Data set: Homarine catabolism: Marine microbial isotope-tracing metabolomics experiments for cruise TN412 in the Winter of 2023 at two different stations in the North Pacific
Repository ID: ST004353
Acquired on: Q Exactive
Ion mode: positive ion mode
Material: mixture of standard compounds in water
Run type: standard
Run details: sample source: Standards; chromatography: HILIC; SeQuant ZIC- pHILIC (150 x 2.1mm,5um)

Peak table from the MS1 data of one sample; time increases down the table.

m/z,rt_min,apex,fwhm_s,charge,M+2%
234.077,24.18,8.1e4,67,-,-
378.905,24.18,7.8e4,38,-,-
124.087,24.18,6.9e4,7,-,-
356.897,24.18,4.9e4,58,-,-
220.957,24.18,3.9e4,30,-,-
526.884,24.18,3.0e4,21,-,-
115.095,24.20,6.1e4,115,-,-
248.051,24.20,2.9e4,31,-,-
130.958,24.20,2.7e4,20,-,-
402.883,24.20,2.7e4,39,-,-
142.006,24.23,9.7e4,13,-,-
306.915,24.24,1.1e5,64,-,-
318.900,24.24,7.4e4,21,-,-
211.062,24.27,2.7e4,62,-,-
418.872,24.29,2.9e4,29,-,-
127.076,24.31,4.8e4,68,-,-
172.116,24.31,2.8e4,12,-,-
93.022,24.32,2.2e5,58,-,-
246.936,24.34,2.8e4,28,-,-
232.114,24.37,2.7e4,4,-,-
93.022,24.38,2.1e5,5,-,-
186.944,24.40,1.1e5,63,-,-
259.148,24.40,9.6e4,121,-,-
119.086,24.43,2.7e4,26,-,-
240.919,24.46,2.9e4,39,-,-
142.006,24.49,9.1e4,8,-,-
398.866,24.49,6.7e4,61,-,-
264.934,24.49,4.5e4,67,-,-
94.046,24.49,3.5e4,84,-,-
97.076,24.51,8.8e4,12,-,-
122.007,24.51,5.6e4,74,-,-
126.066,24.51,4.4e4,5,-,-
213.925,24.51,3.6e4,14,-,-
175.981,24.51,2.6e4,27,-,-
126.103,24.52,1.5e5,5,-,-
124.087,24.52,1.2e5,17,-,-
87.092,24.52,1.1e5,5,-,-
111.092,24.52,9.9e4,14,-,-
68.050,24.52,3.0e4,10,-,-
77.039,24.55,1.9e5,15,-,-
100.979,24.57,1.2e5,63,-,-
82.538,24.57,4.0e4,30,-,-
90.526,24.57,3.4e4,15,-,-
100.025,24.58,1.5e5,80,-,-
280.911,24.58,1.0e5,64,-,-
82.014,24.58,9.6e4,101,-,-
228.951,24.60,6.4e4,66,-,-
120.973,24.60,5.9e4,66,-,-
156.077,24.60,3.2e4,19,-,-
134.955,24.60,3.1e4,11,-,-
238.955,24.60,2.9e4,65,-,-
220.944,24.60,2.7e4,59,-,-
214.940,24.61,9.5e4,73,-,-
215.974,24.61,4.5e4,9,-,-
105.070,24.61,2.9e4,44,-,-
233.122,24.61,2.8e4,18,-,-
196.938,24.63,3.6e4,32,-,-
263.961,24.63,2.7e4,10,-,-
306.903,24.64,3.6e4,22,-,-
162.929,24.66,1.4e5,65,-,-
130.061,24.66,3.6e4,33,-,-
500.870,24.66,3.1e4,29,-,-
199.996,24.66,2.9e4,15,-,-
137.096,24.66,2.7e4,38,-,-
328.911,24.67,3.0e4,32,-,-
184.961,24.69,7.3e4,42,-,-
304.926,24.69,3.5e4,53,-,-
82.014,24.72,8.8e4,4,-,-
99.532,24.72,3.4e4,21,-,-
77.039,24.74,1.9e5,13,-,-
128.071,24.74,3.0e4,35,-,-
78.956,24.75,3.8e4,22,-,-
346.883,24.77,4.9e4,33,-,-
129.957,24.77,3.7e4,13,-,-
144.928,24.78,1.6e5,34,-,-
202.946,24.78,5.7e4,59,-,-
120.043,24.78,3.6e4,22,-,-
484.844,24.78,2.7e4,13,-,-
250.933,24.80,7.5e4,61,-,-
272.915,24.80,4.5e4,21,-,-
98.061,24.80,4.0e4,18,-,-
136.076,24.80,2.7e4,14,-,-
100.979,24.82,1.1e5,14,-,-
485.899,24.82,4.4e4,34,-,-
127.075,24.82,4.3e4,10,-,-
422.895,24.82,4.2e4,22,-,-
332.894,24.82,4.2e4,32,-,-
374.858,24.82,4.1e4,25,-,-
380.900,24.82,3.9e4,12,-,-
526.884,24.82,3.4e4,22,-,-
208.939,24.82,3.4e4,18,-,-
211.097,24.82,2.9e4,37,-,-
124.051,24.82,2.9e4,5,-,-
126.103,24.83,1.8e5,11,-,-
109.076,24.83,5.2e4,14,-,-
372.887,24.83,5.2e4,32,-,-
418.872,24.83,3.7e4,10,-,-
135.077,24.83,3.6e4,12,-,-
370.898,24.83,3.3e4,8,-,-
220.957,24.83,3.2e4,23,-,-
486.900,24.83,3.0e4,47,-,-
302.902,24.83,3.0e4,16,-,-
111.067,24.85,3.5e4,39,-,-
252.928,24.85,3.0e4,14,-,-
136.950,24.88,6.0e4,47,-,-
308.886,24.88,5.8e4,22,-,-
118.006,24.88,4.7e4,7,-,-
352.900,24.88,4.7e4,20,-,-
82.538,24.88,4.1e4,6,-,-
204.123,24.88,3.3e4,24,-,-
291.096,24.88,2.9e4,7,-,-
100.076,24.89,1.9e5,112,-,-
206.943,24.89,1.9e5,64,-,-
142.006,24.89,1.0e5,26,-,-
340.882,24.89,7.5e4,16,-,-
113.964,24.89,5.6e4,13,-,-
438.859,24.89,5.3e4,20,-,-
125.038,24.89,5.1e4,14,-,-
402.883,24.89,3.6e4,16,-,-
138.034,24.89,3.1e4,49,-,-
380.874,24.89,3.0e4,14,-,-
76.040,24.91,1.6e5,31,-,-
286.928,24.91,1.4e5,59,-,-
96.053,24.91,1.1e5,82,-,-
292.908,24.91,6.1e4,32,-,-
123.067,24.91,3.4e4,22,-,-
548.865,24.91,2.7e4,10,-,-
464.883,24.91,2.7e4,8,-,-
378.880,24.92,8.9e4,19,-,-
110.072,24.92,7.5e4,33,-,-
444.851,24.92,4.8e4,13,-,-
358.880,24.92,4.3e4,17,-,-
102.067,24.92,3.1e4,20,-,-
118.035,24.92,3.1e4,37,-,-
140.082,24.94,1.9e5,13,-,-
87.056,24.94,1.4e5,31,-,-
312.908,24.94,1.3e5,59,-,-
97.077,24.94,1.1e5,12,-,-
122.072,24.94,1.0e5,24,-,-
117.066,24.94,9.6e4,12,-,-
162.954,24.94,9.5e4,63,-,-
128.082,24.94,8.1e4,4,-,-
116.082,24.94,6.4e4,10,-,-
142.098,24.94,6.4e4,6,-,-
138.066,24.94,5.4e4,14,-,-
128.118,24.94,4.7e4,7,-,-
346.908,24.94,4.1e4,62,-,-
412.854,24.94,2.9e4,35,-,-
158.093,24.94,2.9e4,21,-,-
110.060,24.94,2.8e4,29,-,-
87.092,24.97,1.4e5,12,-,-
